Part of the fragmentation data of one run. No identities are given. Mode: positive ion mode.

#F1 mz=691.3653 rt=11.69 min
n ProductMz intensity
1 691.361 100
2 571.413 4
3 195.042 1
4 572.416 1

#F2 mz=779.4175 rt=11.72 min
n ProductMz intensity
1 779.408 100
2 659.466 3
3 119.085 2
4 230.278 1
5 221.804 1
6 86.003 1
7 262.061 1
8 334.378 1
9 385.871 1
10 419.282 1
11 89.060 1
12 214.106 1
13 351.913 1
14 88.077 1
15 178.224 1

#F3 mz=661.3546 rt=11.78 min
n ProductMz intensity
1 661.354 100
2 541.407 4
3 489.348 1
4 542.404 1
5 581.397 1

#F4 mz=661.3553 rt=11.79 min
n ProductMz intensity
1 661.355 100
2 541.405 4
3 542.403 1
4 489.348 1

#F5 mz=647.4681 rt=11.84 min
n ProductMz intensity
1 647.469 100
2 527.388 1

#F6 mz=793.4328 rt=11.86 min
n ProductMz intensity
1 793.430 100
2 673.481 2
3 599.069 2
4 196.808 1
5 526.308 1
6 453.413 1
7 185.026 1
8 399.307 1
9 714.558 1
10 125.879 1
11 595.575 1
12 112.146 1
13 341.772 1
14 177.108 1
15 352.070 1
16 100.109 1
17 106.958 1
18 190.853 1

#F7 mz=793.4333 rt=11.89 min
n ProductMz intensity
1 793.431 100
2 673.483 3
3 72.089 1
4 71.018 1
5 465.817 1
6 428.256 1
7 266.099 1
8 171.934 1
9 719.400 1
10 135.033 1
11 768.451 1
12 576.917 1
13 699.169 1
14 274.726 1
15 179.186 1
16 100.017 1
17 472.079 1
18 705.604 1

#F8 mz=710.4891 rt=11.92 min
n ProductMz intensity
1 591.358 100
2 535.293 80
3 647.419 74
4 497.241 45
5 553.307 37
6 479.234 30
7 227.201 21
8 228.204 16
9 495.266 15
10 276.269 15
11 199.169 9
12 439.202 8
13 62.078 8
14 199.010 7
15 253.894 7
16 340.355 7
17 246.899 7
18 288.901 7

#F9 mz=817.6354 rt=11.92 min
n ProductMz intensity
1 817.639 100
2 455.242 13
3 441.239 12
4 399.194 10
5 123.116 3
6 636.250 2
7 338.048 2
8 71.896 2
9 167.814 2
10 110.142 2
11 491.329 2
12 168.884 2
13 182.907 2
14 76.942 2
15 166.137 2
16 93.922 2
17 198.245 2
18 416.311 2

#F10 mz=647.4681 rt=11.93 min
n ProductMz intensity
1 647.460 100
2 535.294 2
3 527.386 2
4 642.099 1
5 219.939 1
6 591.354 1
7 169.084 1
8 512.044 1
9 232.240 1
10 381.679 1
11 340.273 1
12 532.223 1
13 329.796 1
14 317.080 1
15 479.230 1
16 63.986 1
17 113.043 1
18 86.987 1

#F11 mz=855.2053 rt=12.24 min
n ProductMz intensity
1 855.202 100
2 93.105 4
3 657.148 4
4 155.073 4
5 826.016 4
6 61.912 3
7 704.052 3
8 459.688 3
9 600.349 3
10 571.724 3
11 233.210 3
12 800.206 3
13 559.095 3
14 64.083 3
15 93.860 3

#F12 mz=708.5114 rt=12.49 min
n ProductMz intensity
1 495.264 100
2 551.326 87
3 607.386 28
4 439.201 11
5 301.979 4

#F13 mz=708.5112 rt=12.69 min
n ProductMz intensity
1 551.327 100
2 495.264 87
3 607.389 38
4 439.202 8
5 227.201 5

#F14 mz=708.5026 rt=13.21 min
n ProductMz intensity
1 495.265 100
2 551.327 73
3 607.390 22
4 439.200 11

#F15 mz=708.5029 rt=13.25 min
n ProductMz intensity
1 495.264 100
2 551.327 97
3 607.390 32
4 708.497 12
5 439.196 9

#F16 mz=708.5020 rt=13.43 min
n ProductMz intensity
1 551.327 100
2 495.265 85
3 607.389 34
4 439.198 8

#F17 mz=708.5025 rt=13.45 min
n ProductMz intensity
1 495.265 100
2 551.327 99
3 607.389 32
4 439.200 9

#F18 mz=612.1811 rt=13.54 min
n ProductMz intensity
1 357.067 100
2 355.069 62
3 239.094 60
4 91.057 46
5 299.061 40
6 356.070 37
7 301.059 34
8 167.055 33
9 241.091 27
10 375.077 23
11 420.992 19
12 240.095 19
13 285.009 18
14 300.062 17
15 373.079 13
16 287.011 12
17 303.019 12
18 305.019 10

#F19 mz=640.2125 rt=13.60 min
n ProductMz intensity
1 283.262 100
2 311.293 14
3 255.230 13
4 383.967 4

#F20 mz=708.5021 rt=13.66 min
n ProductMz intensity
1 495.265 100
2 551.327 90
3 607.389 35
4 439.198 8

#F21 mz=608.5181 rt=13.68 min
n ProductMz intensity
1 237.112 100
2 209.117 49
3 293.173 8
4 496.265 5

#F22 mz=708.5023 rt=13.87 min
n ProductMz intensity
1 551.327 100
2 495.265 96
3 607.388 37
4 439.202 8
5 663.448 5
6 417.491 5

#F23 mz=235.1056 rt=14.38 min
n ProductMz intensity
1 235.106 100
2 151.039 52
3 111.053 19
4 131.974 5
5 224.927 2
6 113.963 2

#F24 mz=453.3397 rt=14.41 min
n ProductMz intensity
1 453.342 100
2 435.332 45
3 336.227 12
4 210.148 12
5 209.164 10
6 326.279 5
7 226.192 5
8 228.159 2

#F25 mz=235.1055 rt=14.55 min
n ProductMz intensity
1 235.106 100
2 151.038 43
3 111.053 16
4 131.974 4

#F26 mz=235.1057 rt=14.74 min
n ProductMz intensity
1 235.106 100
2 151.038 47
3 111.053 18
4 131.974 3

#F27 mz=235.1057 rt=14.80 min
n ProductMz intensity
1 235.106 100
2 151.039 48
3 111.053 17
4 131.974 3

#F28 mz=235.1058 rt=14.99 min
n ProductMz intensity
1 235.106 100
2 151.038 49
3 111.053 18
4 131.973 2

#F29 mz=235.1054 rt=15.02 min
n ProductMz intensity
1 235.106 100
2 151.039 46
3 111.053 16

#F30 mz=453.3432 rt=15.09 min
n ProductMz intensity
1 453.341 100
2 435.331 41
3 336.226 15
4 58.002 7
5 414.144 7
6 209.164 6
7 263.750 6
8 384.849 6
9 83.952 6
10 361.685 6
11 418.720 6
12 210.147 6
13 379.812 6
14 213.988 6
15 124.885 6
16 124.067 6
17 311.164 6
18 228.209 6

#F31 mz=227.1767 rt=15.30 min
n ProductMz intensity
1 227.175 100
2 100.112 60
3 209.164 42

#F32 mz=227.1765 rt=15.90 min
n ProductMz intensity
1 227.175 100
2 100.112 63
3 209.164 43

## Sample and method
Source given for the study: environmental samples
Mass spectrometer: LTQ Orbitrap Elite
This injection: setting: coastal air; method: LC-MS/MS positive mode, LTQ Orbitrap Elite; latitude and longitude as deposited: 32.63 N, 117.14 W; material: aerosol
Study: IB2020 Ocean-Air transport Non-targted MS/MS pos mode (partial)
